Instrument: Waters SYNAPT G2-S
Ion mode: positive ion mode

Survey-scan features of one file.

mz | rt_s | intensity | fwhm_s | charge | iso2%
960.716 | 830 | 3.0e2 | 8 | - | -
923.674 | 830 | 2.9e2 | 7 | - | -
733.556 | 830 | 2.4e2 | 2 | - | -
889.592 | 830 | 2.3e2 | 3 | - | -
871.571 | 830 | 2.2e2 | 1 | - | -
823.635 | 830 | 3.7e2 | 3 | - | -
1158.785 | 830 | 3.5e2 | 2 | - | -
957.703 | 830 | 3.4e2 | 3 | - | -
279.256 | 830 | 3.0e2 | 3 | - | -
151.120 | 830 | 2.8e2 | 8 | - | -
811.604 | 830 | 2.8e2 | 1 | - | -
794.674 | 830 | 2.7e2 | 3 | - | -
531.416 | 830 | 2.6e2 | 1 | - | -
171.173 | 830 | 4.1e2 | 3 | - | -
663.457 | 830 | 3.4e2 | 3 | - | -
611.360 | 830 | 2.9e2 | 7 | - | -
943.689 | 830 | 2.9e2 | 2 | - | -
956.715 | 830 | 2.8e2 | 1 | - | -
186.100 | 830 | 2.7e2 | 8 | - | -
775.565 | 830 | 2.4e2 | 2 | - | -
808.669 | 830 | 4.2e2 | 3 | - | -
124.110 | 830 | 4.1e2 | 16 | - | -
787.573 | 830 | 3.7e2 | 2 | - | -
989.682 | 830 | 3.7e2 | 2 | - | -
341.287 | 830 | 3.3e2 | 3 | - | -
403.338 | 830 | 2.5e2 | 2 | - | -
785.599 | 830 | 2.2e2 | 2 | - | -
384.358 | 831 | 4.6e2 | 2 | - | -
935.721 | 831 | 4.0e2 | 6 | - | -
967.699 | 831 | 3.6e2 | 5 | - | -
945.773 | 831 | 3.2e2 | 8 | - | -
370.376 | 831 | 3.0e2 | 7 | - | -
899.687 | 831 | 2.8e2 | 5 | - | -
383.243 | 831 | 2.5e2 | 4 | - | -
747.921 | 831 | 4.5e2 | 9 | - | -
844.602 | 831 | 3.7e2 | 2 | - | -
495.410 | 831 | 3.5e2 | 2 | - | -
869.718 | 831 | 3.4e2 | 4 | - | -
955.754 | 831 | 3.3e2 | 3 | - | -
950.732 | 831 | 2.5e2 | 2 | - | -
888.567 | 831 | 2.3e2 | 3 | - | -
586.602 | 831 | 4.8e2 | 2 | - | -
930.698 | 831 | 4.7e2 | 6 | - | -
944.712 | 831 | 4.5e2 | 6 | - | -
468.399 | 831 | 4.1e2 | 5 | - | -
640.634 | 831 | 3.1e2 | 3 | - | -
812.543 | 831 | 3.1e2 | 5 | - | -
813.545 | 831 | 2.7e2 | 6 | - | -
438.399 | 831 | 2.7e2 | 2 | - | -
853.588 | 831 | 2.3e2 | 3 | - | -
167.177 | 831 | 2.2e2 | 1 | - | -
768.667 | 831 | 4.6e2 | 5 | - | -
579.544 | 831 | 3.8e2 | 6 | - | -
407.358 | 831 | 3.8e2 | 7 | - | -
551.513 | 831 | 3.5e2 | 6 | - | -
886.714 | 831 | 3.1e2 | 7 | - | -
606.493 | 831 | 3.1e2 | 1 | - | -
691.515 | 831 | 2.9e2 | 5 | - | -
789.586 | 831 | 2.6e2 | 3 | - | -
343.251 | 831 | 2.6e2 | 4 | - | -
805.569 | 831 | 2.5e2 | 3 | - | -
775.428 | 832 | 4.9e2 | 2 | - | -
799.570 | 832 | 4.6e2 | 2 | - | -
443.353 | 832 | 4.4e2 | 11 | - | -
333.354 | 832 | 4.2e2 | 2 | - | -
785.574 | 832 | 4.2e2 | 1 | - | -
751.433 | 832 | 3.8e2 | 6 | - | -
622.804 | 832 | 3.7e2 | 12 | - | -
381.273 | 832 | 2.8e2 | 2 | - | -
600.483 | 832 | 2.8e2 | 1 | - | -
139.146 | 832 | 2.6e2 | 4 | - | -
764.644 | 832 | 2.2e2 | 2 | - | -
365.299 | 832 | 5.4e2 | 9 | - | -
268.287 | 832 | 5.3e2 | 5 | - | -
313.294 | 832 | 4.1e2 | 8 | - | -
813.606 | 832 | 3.8e2 | 4 | - | -
985.723 | 832 | 3.7e2 | 4 | - | -
187.168 | 832 | 3.4e2 | 5 | - | -
961.720 | 832 | 3.4e2 | 2 | - | -
617.521 | 832 | 3.4e2 | 2 | 1 | -
784.668 | 832 | 2.7e2 | 3 | - | -
745.449 | 832 | 2.5e2 | 1 | - | -
687.573 | 832 | 2.3e2 | 4 | - | -
1157.784 | 832 | 4.4e2 | 12 | - | -
421.370 | 832 | 4.2e2 | 8 | - | -
936.730 | 832 | 3.9e2 | 13 | - | -
350.275 | 832 | 3.6e2 | 5 | - | -
494.408 | 832 | 3.4e2 | 6 | - | -
903.718 | 832 | 3.2e2 | 5 | - | -
839.618 | 832 | 3.1e2 | 2 | - | -
385.255 | 832 | 2.4e2 | 2 | - | -
981.690 | 832 | 2.3e2 | 1 | - | -
290.108 | 832 | 5.4e2 | 4 | - | -
363.333 | 832 | 4.3e2 | 7 | - | -
954.735 | 832 | 4.0e2 | 6 | - | -
815.598 | 832 | 3.3e2 | 4 | - | -
327.256 | 832 | 3.1e2 | 11 | - | -
658.523 | 832 | 3.0e2 | 1 | - | -
772.580 | 832 | 2.7e2 | 1 | - | -
615.515 | 832 | 2.5e2 | 1 | - | -
800.570 | 832 | 2.3e2 | 3 | - | -
319.246 | 832 | 2.3e2 | 2 | - | -
482.428 | 833 | 4.2e2 | 2 | - | -
887.731 | 833 | 4.1e2 | 6 | 1 | -
881.681 | 833 | 4.0e2 | 4 | - | -
801.614 | 833 | 3.5e2 | 7 | - | -
971.675 | 833 | 3.4e2 | 5 | - | -
813.576 | 833 | 3.3e2 | 4 | - | -
340.344 | 833 | 2.9e2 | 5 | - | -
549.499 | 833 | 2.6e2 | 7 | - | -
982.704 | 833 | 2.3e2 | 2 | - | -
958.678 | 833 | 2.2e2 | 4 | - | -
843.599 | 833 | 3.9e2 | 7 | - | -
371.348 | 833 | 3.6e2 | 5 | - | -
955.708 | 833 | 5.4e2 | 7 | - | -
744.950 | 833 | 3.3e2 | 4 | - | -
791.553 | 833 | 3.3e2 | 7 | - | -
195.146 | 833 | 2.9e2 | 5 | - | -
812.616 | 833 | 2.6e2 | 4 | - | -
631.495 | 833 | 2.4e2 | 3 | - | -
512.430 | 835 | 3.8e2 | 3 | - | -
607.353 | 835 | 3.7e2 | 4 | - | -
795.612 | 835 | 2.8e2 | 6 | - | -
368.448 | 835 | 2.5e2 | 5 | - | -
942.718 | 836 | 5.1e2 | 4 | - | -
784.664 | 836 | 4.8e2 | 7 | - | -
629.347 | 836 | 4.6e2 | 3 | - | -
748.927 | 836 | 3.4e2 | 5 | - | -
973.680 | 836 | 2.7e2 | 7 | - | -
871.581 | 836 | 2.7e2 | 4 | - | -
642.524 | 836 | 2.4e2 | 5 | - | -
773.565 | 836 | 2.4e2 | 5 | - | -
959.728 | 836 | 2.4e2 | 3 | - | -
827.637 | 836 | 5.2e2 | 7 | - | -
843.585 | 836 | 4.0e2 | 6 | - | -
914.746 | 836 | 2.8e2 | 9 | - | -
1158.786 | 836 | 2.8e2 | 4 | - | -
951.718 | 836 | 5.1e2 | 7 | - | -
313.199 | 836 | 4.9e2 | 8 | - | -
957.687 | 836 | 4.5e2 | 7 | - | -
737.948 | 836 | 3.8e2 | 5 | - | -
827.606 | 836 | 3.0e2 | 6 | - | -
774.923 | 836 | 2.7e2 | 4 | - | -
494.581 | 836 | 2.5e2 | 5 | - | -
361.388 | 837 | 4.7e2 | 3 | - | -
969.717 | 837 | 4.3e2 | 3 | - | -
608.365 | 837 | 4.0e2 | 7 | - | -
419.333 | 837 | 2.5e2 | 3 | - | -
118.064 | 837 | 5.1e2 | 7 | - | -
909.693 | 837 | 4.5e2 | 3 | - | -
264.293 | 837 | 4.1e2 | 3 | - | -
975.711 | 837 | 3.8e2 | 6 | - | -
598.499 | 837 | 3.3e2 | 7 | - | -
1132.784 | 837 | 3.1e2 | 2 | - | -
747.568 | 837 | 2.8e2 | 2 | - | -
732.441 | 837 | 2.8e2 | 4 | - | -
149.047 | 837 | 4.9e2 | 23 | - | -
519.417 | 837 | 4.6e2 | 7 | - | -
527.449 | 837 | 3.0e2 | 5 | - | -
769.598 | 837 | 2.7e2 | 3 | 1 | -
632.582 | 838 | 3.8e2 | 3 | - | -
939.661 | 838 | 3.4e2 | 6 | - | -
579.537 | 838 | 3.4e2 | 2 | - | -
663.472 | 838 | 2.9e2 | 3 | - | -
819.587 | 838 | 2.8e2 | 2 | - | -
769.909 | 838 | 2.4e2 | 2 | - | -
791.591 | 838 | 2.4e2 | 5 | - | -
943.694 | 838 | 5.2e2 | 8 | - | -
817.583 | 838 | 3.8e2 | 3 | - | -
333.357 | 838 | 3.5e2 | 14 | - | -
955.755 | 838 | 3.5e2 | 4 | - | -
691.518 | 838 | 3.3e2 | 1 | - | -
939.681 | 838 | 2.9e2 | 5 | - | -
507.420 | 838 | 2.9e2 | 3 | - | -
385.311 | 838 | 2.8e2 | 4 | - | -
977.722 | 838 | 2.6e2 | 3 | - | -
953.708 | 838 | 2.4e2 | 3 | - | -
355.304 | 838 | 5.3e2 | 18 | - | -
761.593 | 838 | 4.8e2 | 2 | - | -
363.330 | 838 | 4.0e2 | 4 | - | -
606.622 | 838 | 3.9e2 | 12 | - | -
926.685 | 838 | 3.6e2 | 3 | - | -
663.459 | 838 | 3.3e2 | 5 | - | -
595.328 | 838 | 3.2e2 | 4 | - | -
985.722 | 838 | 3.1e2 | 8 | - | -
946.718 | 838 | 3.0e2 | 7 | - | -
903.727 | 838 | 3.0e2 | 3 | - | -
989.669 | 838 | 2.9e2 | 2 | - | -
700.561 | 838 | 2.8e2 | 5 | - | -
241.259 | 838 | 2.3e2 | 3 | - | -
1131.783 | 838 | 2.3e2 | 2 | - | -
640.634 | 838 | 2.3e2 | 4 | - | -
967.702 | 838 | 4.4e2 | 19 | - | -
758.909 | 838 | 4.0e2 | 4 | - | -
393.314 | 838 | 3.7e2 | 5 | - | -
441.336 | 838 | 3.4e2 | 3 | - | -
971.713 | 838 | 3.0e2 | 2 | - | -
773.602 | 838 | 2.6e2 | 3 | - | -
599.512 | 839 | 4.3e2 | 2 | - | -
967.716 | 839 | 3.9e2 | 7 | - | -
